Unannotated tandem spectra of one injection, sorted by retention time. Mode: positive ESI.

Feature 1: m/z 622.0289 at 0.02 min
72.9187 10
80.9754 11
86.0627 11
104.9819 10
110.9969 12
176.1267 10
244.2677 12
289.9429 19
331.9534 17
336.8004 10
337.2293 13
351.9602 11
379.0555 11
389.9941 13
393.9702 19
394.9734 31
403.3854 12
414.9796 19
436.7426 10
456.9886 22
476.9965 29
477.9877 20
478.9916 43
540.0065 25
541.0093 100
558.0149 11
559.0173 28
610.4545 12

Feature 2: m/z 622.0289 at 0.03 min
393.9273 3
394.9327 3
414.9446 2
415.9318 2
416.9079 2
455.9397 3
456.9429 6
458.9271 2
476.9541 5
477.9531 6
478.9438 15
539.9630 19
540.9564 100
557.9700 3
558.9772 16

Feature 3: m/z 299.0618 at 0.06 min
169.0298 3
182.9992 3
197.1360 3
199.0837 4
209.0673 2
211.0114 4
211.9758 10
213.0900 4
215.1582 3
221.1667 2
225.0499 4
227.0974 3
229.1790 3
239.0312 9
240.0939 2
241.1570 3
243.1500 6
253.0271 33
254.0793 5
255.0482 9
257.7272 100
263.0734 10
267.0627 14
271.0666 15
275.8977 6
281.0607 43
282.1163 3
283.0193 28

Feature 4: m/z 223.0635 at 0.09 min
205.1269 6
207.0092 100
208.9818 12

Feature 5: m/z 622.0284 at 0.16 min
393.9151 3
394.9255 4
415.9356 2
416.9160 3
455.9734 3
456.9522 7
458.9362 2
475.9434 2
476.9675 5
477.9542 7
478.9521 15
539.9774 20
540.9737 100
557.9654 3
558.9713 17

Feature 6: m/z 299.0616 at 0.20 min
183.0937 2
197.1392 2
199.1228 3
209.1395 3
211.1216 5
212.0858 9
213.0818 3
215.0759 3
221.0667 2
225.1038 4
226.7958 3
229.1574 2
235.1565 3
239.1788 10
240.1476 4
241.0891 4
243.0912 5
253.0693 33
254.1889 5
255.0800 9
257.7491 100
263.0599 10
267.0616 13
271.0821 14
275.8933 5
281.0702 48
282.0625 3
283.0528 30

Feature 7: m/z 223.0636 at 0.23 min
195.1042 2
205.1030 6
207.0155 100
208.9818 12

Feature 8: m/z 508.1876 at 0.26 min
148.9351 10
166.9876 6
206.9399 7
221.9312 5
223.0005 27
281.0040 20
297.0279 46
332.1179 2
333.9811 18
355.0283 12
371.0342 82
377.9484 26
395.9562 7
429.1024 7
445.0689 100
461.9444 6
462.9629 27
472.0100 3
489.9688 4

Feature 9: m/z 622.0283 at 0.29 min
258.8306 2
317.8620 2
393.9680 5
415.9695 3
455.9871 3
476.9951 6
477.9885 8
478.9928 15
540.0060 22
541.0090 100
558.0129 2
559.0204 14

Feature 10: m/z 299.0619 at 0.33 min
169.0578 2
187.0458 3
197.1515 3
199.1213 3
211.1693 4
212.0119 7
213.1099 4
215.1314 4
221.1878 2
225.1537 5
227.1442 3
235.1803 3
239.0832 7
240.0160 3
241.1262 3
243.1419 7
253.0367 32
254.1577 6
255.0485 10
257.7525 100
263.0489 10
267.0901 12
269.0063 3
271.0941 15
275.8513 6
281.0735 45
282.1477 4
283.0575 29

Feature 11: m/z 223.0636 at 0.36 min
195.0753 2
205.0938 7
206.9971 100
208.9634 12

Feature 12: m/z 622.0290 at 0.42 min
283.9190 2
331.9530 2
393.9691 3
455.9872 3
456.9884 5
458.9839 3
476.9938 3
477.9913 7
478.9936 14
540.0062 16
541.0092 100
559.0196 16

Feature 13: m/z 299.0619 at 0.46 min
154.9973 3
183.0804 3
185.0930 2
187.0594 3
199.1120 3
211.0503 3
212.0006 9
213.0717 4
215.1084 3
225.1107 4
227.0664 3
229.1072 2
235.1743 3
239.0719 9
240.0062 3
241.0498 3
243.0810 7
253.0436 33
254.0359 5
255.0420 10
257.7283 100
263.0665 10
267.0597 11
271.0238 13
275.9414 4
281.0821 44
282.0338 3
283.0240 25

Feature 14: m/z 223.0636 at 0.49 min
195.0890 2
205.1165 6
207.0029 100
208.9734 12

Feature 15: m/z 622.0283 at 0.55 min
278.9958 2
290.9007 2
359.1074 3
393.9692 4
398.6693 2
400.3844 2
416.1390 2
438.0598 2
455.9849 3
456.9876 5
476.9944 5
477.9871 8
478.9926 19
540.0071 18
541.0087 100
558.0199 3
559.0193 17

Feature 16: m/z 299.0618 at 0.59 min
111.0865 2
187.0874 3
192.9136 3
199.0544 3
211.0915 3
212.0085 9
213.0658 3
215.1310 3
225.1111 5
229.1617 2
239.0671 9
240.0063 3
241.1208 5
243.0486 6
249.1329 2
253.0547 30
254.0318 6
255.0097 9
257.7389 100
260.9651 3
263.0444 10
267.0673 14
271.0410 14
275.8138 4
281.0674 49
282.1339 4
283.0259 24
284.0403 2

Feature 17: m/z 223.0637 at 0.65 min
52.0276 25
65.9271 24
66.9967 23
72.8876 25
87.0718 26
96.0675 26
107.0109 26
117.9438 26
125.0911 27
132.9962 27
165.0908 62
173.0300 28
182.8370 28
183.0127 24
205.1227 100
207.0321 58
209.0120 92
210.9912 57

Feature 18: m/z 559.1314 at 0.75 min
301.1208 6
336.9855 6
394.9542 7
414.9798 5
439.1416 14
440.1130 9
457.0189 14
462.7944 5
476.1272 6
477.0244 18
485.2224 5
490.8362 6
495.0594 7
496.9564 10
500.8640 10
512.8569 24
514.9196 9
517.7485 10
520.6451 6
522.9591 24
527.0952 5
528.4415 5
530.8757 11
538.9715 6
540.7987 100
541.6447 19
542.9451 36
550.0707 5

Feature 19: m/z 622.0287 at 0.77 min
199.9815 2
200.1193 2
325.0999 2
331.9526 3
381.2519 2
394.9722 4
415.9680 2
416.9758 3
455.9840 3
456.9904 8
475.9950 3
476.9960 6
477.9881 6
478.9924 15
511.4481 2
540.0060 16
541.0089 100
558.0206 2
559.0164 12
601.2823 2

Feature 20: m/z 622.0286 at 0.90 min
88.0337 11
93.1033 13
128.9689 11
134.0421 13
194.9701 14
210.0207 12
238.1437 12
247.2440 15
272.2541 12
290.9268 14
331.9535 21
349.9386 11
393.9699 30
394.9719 44
395.9346 12
414.9768 24
440.3595 12
442.1468 12
456.9886 30
462.1405 12
475.9933 19
477.9871 28
478.9898 47
485.0784 14
540.0041 36
541.0073 100
559.0198 40
576.0193 12

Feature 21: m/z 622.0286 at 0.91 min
185.0213 2
393.9690 4
394.9727 2
455.9857 4
456.9889 7
476.9956 5
477.9880 7
478.9918 17
518.5380 2
540.0057 19
541.0085 100
559.0172 14
574.0932 2

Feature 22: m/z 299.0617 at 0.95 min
111.0802 4
173.0412 5
199.0750 5
201.0865 4
211.0925 5
213.0324 5
215.0965 5
217.1008 4
218.8456 11
225.0764 8
227.0905 5
236.8005 19
239.0526 14
241.1078 5
243.1839 9
253.0602 37
254.2825 9
255.0791 13
257.1636 24
257.8711 100
263.0519 15
267.0240 26
269.0278 9
271.0724 22
275.8768 7
281.0956 71
282.0096 6
283.0240 39

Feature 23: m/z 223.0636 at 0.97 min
57.9699 32
60.9054 34
65.9070 30
80.0300 29
111.1181 35
157.8579 32
161.0642 37
165.0913 62
173.9656 34
177.1275 37
183.9229 37
187.9917 31
205.1227 100
205.1594 59
209.0117 88
210.9913 50
212.8640 37

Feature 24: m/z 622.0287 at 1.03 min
107.8731 11
125.8741 10
125.9912 10
148.9976 10
202.2313 10
208.9636 11
224.9117 10
250.9121 17
289.9434 24
308.1677 10
331.9529 31
351.9598 20
374.9692 12
393.9707 16
394.9730 23
396.9658 19
414.9797 22
455.9867 11
456.9865 23
476.9923 22
477.9877 28
478.9912 34
485.5779 14
540.0029 24
541.0095 100
559.0182 26
576.1664 12
619.8294 10

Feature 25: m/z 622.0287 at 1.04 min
393.9699 3
394.9720 2
456.9897 5
476.9953 6
477.9867 6
478.9935 15
540.0040 18
541.0085 100
558.0148 5
559.0195 13

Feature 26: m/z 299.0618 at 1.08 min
111.0864 5
155.0324 4
183.0648 5
198.9026 20
211.1126 5
212.0787 6
213.1046 7
218.8092 5
225.1362 7
227.0750 4
229.0600 4
235.0222 5
239.0821 15
241.0554 9
243.1380 10
253.0413 50
254.0499 13
255.0737 19
257.1316 20
257.8712 82
262.9739 20
267.0628 24
271.0430 26
276.0013 7
281.0456 100
282.0948 6
283.0040 39
283.9153 6

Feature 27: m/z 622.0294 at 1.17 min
338.7484 3
393.9703 3
394.9725 4
407.2668 2
448.6822 2
456.9889 6
459.8168 3
476.9945 5
477.9910 8
478.9924 16
540.0063 20
541.0089 100
559.0192 14

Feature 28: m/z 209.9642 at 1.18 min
124.0617 3
128.0893 7
130.0136 4
136.0773 5
140.0904 4
140.9669 3
149.0688 3
150.0344 11
151.0473 4
152.0649 5
154.1266 7
164.0599 15
165.0944 6
166.1122 9
167.0064 5
168.1120 16
168.8671 93
174.0468 9
177.0117 3
178.0310 16
182.0545 27
186.8616 9
189.2408 7
192.0208 100
193.0159 10
193.9707 25
194.8992 34
201.0643 3

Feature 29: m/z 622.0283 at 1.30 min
181.1290 2
196.0116 2
276.8521 2
294.9261 2
393.9712 2
394.9748 2
414.9781 2
415.9719 5
455.9865 3
456.9893 7
457.9832 3
458.9843 5
476.9971 5
477.9903 8
478.9926 17
509.1473 2
530.8717 2
540.0056 17
541.0089 100
559.0180 13
576.6000 2
595.3874 3
618.8907 2

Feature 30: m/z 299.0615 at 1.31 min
169.0112 4
183.0170 4
187.1126 5
199.0598 4
201.0454 4
211.0593 8
212.1083 8
213.0576 6
215.1114 5
225.0770 7
237.0612 4
239.0856 14
240.0593 5
241.0624 7
243.1562 10
253.0247 45
254.0498 9
255.0896 17
256.0130 4
257.2001 19
257.8432 100
263.0341 23
267.0696 20
271.0331 21
275.8002 6
281.0609 79
282.0020 5
283.0092 30

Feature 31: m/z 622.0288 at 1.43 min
182.0608 2
261.2753 2
388.1165 2
393.9683 4
394.9725 3
415.9728 3
456.9885 6
476.9945 5
477.9870 7
478.9930 16
540.0046 21
541.0090 100
559.0189 12

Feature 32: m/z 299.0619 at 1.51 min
111.0295 4
169.0195 4
183.0275 4
187.0415 4
201.1206 3
211.1538 5
211.9671 9
213.0375 5
215.1277 5
225.1577 7
229.1410 6
235.0917 4
239.0938 14
240.0335 4
241.0806 8
243.0945 10
253.0479 45
253.9907 7
255.0206 14
257.1879 20
257.8489 100
260.9393 4
263.0529 15
267.0623 18
271.0268 20
275.8931 6
281.0748 72
283.0374 30

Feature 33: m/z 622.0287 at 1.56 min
332.2712 2
393.9707 3
394.9717 2
456.9917 6
477.9911 7
478.9916 13
540.0047 16
541.0083 100
558.0174 3
559.0196 12

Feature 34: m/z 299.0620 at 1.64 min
155.0672 3
183.0553 3
199.0224 4
209.0919 3
211.1140 4
212.0670 8
213.1236 5
215.0756 3
221.0905 3
225.1166 5
229.0973 4
239.0954 10
240.0413 3
241.0591 5
243.1230 8
249.1687 3
253.0584 36
254.0683 7
255.0491 11
257.7318 100
261.0085 3
263.0605 13
267.0542 19
271.0752 14
275.8202 4
281.0698 50
282.0588 3
283.0092 21

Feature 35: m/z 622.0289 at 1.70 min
212.8698 2
393.9704 4
394.9745 4
416.9762 2
456.9910 4
476.9970 4
477.9889 5
478.9915 16
540.0051 16
541.0092 100
554.0957 2
559.0181 13
570.8169 2

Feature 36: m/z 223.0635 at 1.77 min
163.0807 2
165.1239 2
177.0826 3
181.0792 2
195.0823 3
205.1038 10
206.9926 100
208.9669 12

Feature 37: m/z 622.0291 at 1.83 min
394.9732 5
456.9883 4
458.9843 2
475.9936 3
476.9941 3
477.9885 6
478.9921 15
538.9376 2
540.0057 21
541.0086 100
559.0198 11

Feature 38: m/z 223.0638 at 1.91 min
163.0769 2
177.0744 2
181.0808 2
195.0756 3
205.0912 10
206.9955 100
208.9788 11

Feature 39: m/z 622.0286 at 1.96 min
288.9106 2
335.4063 2
393.9706 3
394.9719 3
416.9745 4
422.1694 3
456.9872 4
475.9938 4
476.9959 4
477.9890 9
478.9930 14
540.0046 20
541.0083 100
558.0144 3
559.0189 14

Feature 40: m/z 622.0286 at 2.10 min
212.8203 2
220.9519 2
312.6852 2
358.2017 2
377.2691 2
394.9705 3
398.4539 2
404.4784 2
455.9867 4
456.9879 4
468.3946 2
476.9959 4
477.9879 8
478.9930 14
528.0992 2
540.0052 17
541.0081 100
558.0141 4
559.0196 13
600.6723 2
608.2012 2

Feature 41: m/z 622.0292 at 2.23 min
363.0147 2
394.9714 4
416.8422 2
416.9734 2
455.9865 2
456.9877 5
475.9945 2
476.9939 5
477.9872 7
478.9940 12
523.8666 2
540.0056 24
541.0090 100
559.0188 16
569.6897 2
581.5889 2

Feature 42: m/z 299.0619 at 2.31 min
212.0822 3
213.0871 2
225.0646 3
239.1354 7
241.1429 3
243.0540 3
253.0728 20
254.0551 9
255.0266 7
257.8030 100
263.0352 7
267.0669 9
271.0129 9
275.8327 9
281.0573 30
283.0063 12

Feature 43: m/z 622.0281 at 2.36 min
165.1091 2
172.0733 2
230.2082 2
369.8758 2
394.9746 2
397.9562 2
415.9695 2
421.8507 2
428.7871 2
455.9881 2
456.9889 5
476.9974 4
477.9893 8
478.9930 15
504.9395 2
540.0043 20
541.0087 100
558.0156 2
559.0182 14
576.6550 2
613.9509 2
615.0122 2
615.5475 2

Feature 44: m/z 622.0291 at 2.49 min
211.9997 2
304.8192 2
394.9749 5
413.9770 2
414.9810 3
422.2291 2
426.4662 2
455.9882 5
456.9914 6
458.9859 3
475.9914 2
476.9952 5
477.9892 6
478.9928 13
540.0065 18
541.0084 100
559.0179 12

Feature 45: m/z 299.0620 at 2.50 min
111.0103 3
169.1115 3
173.0175 3
183.0182 3
199.0858 3
211.0711 4
212.0387 5
213.1287 5
215.1088 3
225.0964 7
227.0900 4
229.1219 4
239.0096 11
240.0360 3
241.0681 5
243.0768 6
253.0437 34
254.0523 20
255.0255 12
257.2112 14
257.8454 100
261.0631 4
263.0497 10
267.0720 15
271.0667 18
275.9532 6
281.0530 49
282.9953 16

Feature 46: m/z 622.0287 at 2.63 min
161.1740 2
181.0779 2
237.0063 2
332.1886 2
347.9293 2
347.9484 3
360.9632 2
393.9699 6
405.9110 2
410.1128 2
413.9757 3
456.9885 6
476.9964 4
477.9879 11
478.9917 21
479.8590 2
540.0063 23
541.0084 100
559.0190 14
582.0046 3
586.6265 3
617.6868 2

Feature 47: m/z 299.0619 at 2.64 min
155.1480 3
169.0911 3
183.0379 3
211.0979 4
212.0129 6
213.0134 3
214.9977 3
225.1307 6
227.1144 3
229.0558 3
239.1522 14
240.0551 3
241.1270 5
243.1458 6
249.1614 3
253.0354 34
254.1099 14
255.0291 11
255.9691 3
257.7493 100
261.0321 3
263.0514 12
267.0852 13
271.1196 13
275.8093 6
281.0524 49
282.1352 3
283.0161 15

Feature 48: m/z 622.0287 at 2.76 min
166.0769 2
172.0971 2
299.8395 2
312.8268 3
363.0103 2
393.9719 3
394.9723 3
403.9463 2
412.8952 2
416.9722 2
455.9882 3
456.9906 8
461.3195 2
475.9935 3
476.9972 5
477.5050 2
477.9884 7
478.9915 15
486.4495 2
540.0056 19
541.0086 100
559.0197 14
579.2306 2

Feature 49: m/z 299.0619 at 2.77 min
111.0443 3
173.0155 3
187.1759 3
199.1258 4
201.1328 3
209.1468 3
211.0569 4
212.0066 6
213.0748 4
215.0751 4
225.1847 7
227.0832 3
229.1293 3
239.0850 10
241.1439 4
243.1740 7
253.0775 34
254.1367 8
255.0567 9
257.7380 100
260.9785 3
263.1161 13
267.0910 14
271.2061 12
275.8674 4
281.1091 52
282.0698 5
283.0280 18

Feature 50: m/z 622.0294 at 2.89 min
196.0815 2
200.9202 2
219.9665 2
289.1531 3
290.1852 2
393.9698 4
394.9734 3
412.1677 2
415.9723 3
443.2775 2
456.9906 10
458.9839 2
476.9933 6
477.9870 7
478.9918 13
540.0057 22
541.0089 100
559.0199 17
590.7451 3

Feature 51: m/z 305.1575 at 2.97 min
189.0352 4
193.0514 4
195.0481 15
203.1722 4
209.0175 8
217.1435 7
219.0129 5
221.1373 5
227.2063 6
229.1624 4
230.9521 7
233.1215 5
241.0301 5
245.0764 18
247.0739 10
249.0638 11
255.1307 4
259.0206 39
261.0715 20
261.9583 5
263.1585 26
263.9018 42
269.0518 17
273.1077 17
277.0736 14
281.8217 5
287.0783 100
288.1616 6

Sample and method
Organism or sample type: Cyanobacteria
MS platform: LTQ Orbitrap Elite
Preparation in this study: LTQ Orbitrap Elite, high-resolution Orbitrap readout; targeted and DDA MS2 and MS3 with HCD and CID fragmentation.
Sample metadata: method: MS2 CID and HCD; run type: standard; material: toronamide
Study: Toronamide high-resolution MS2 and MS3
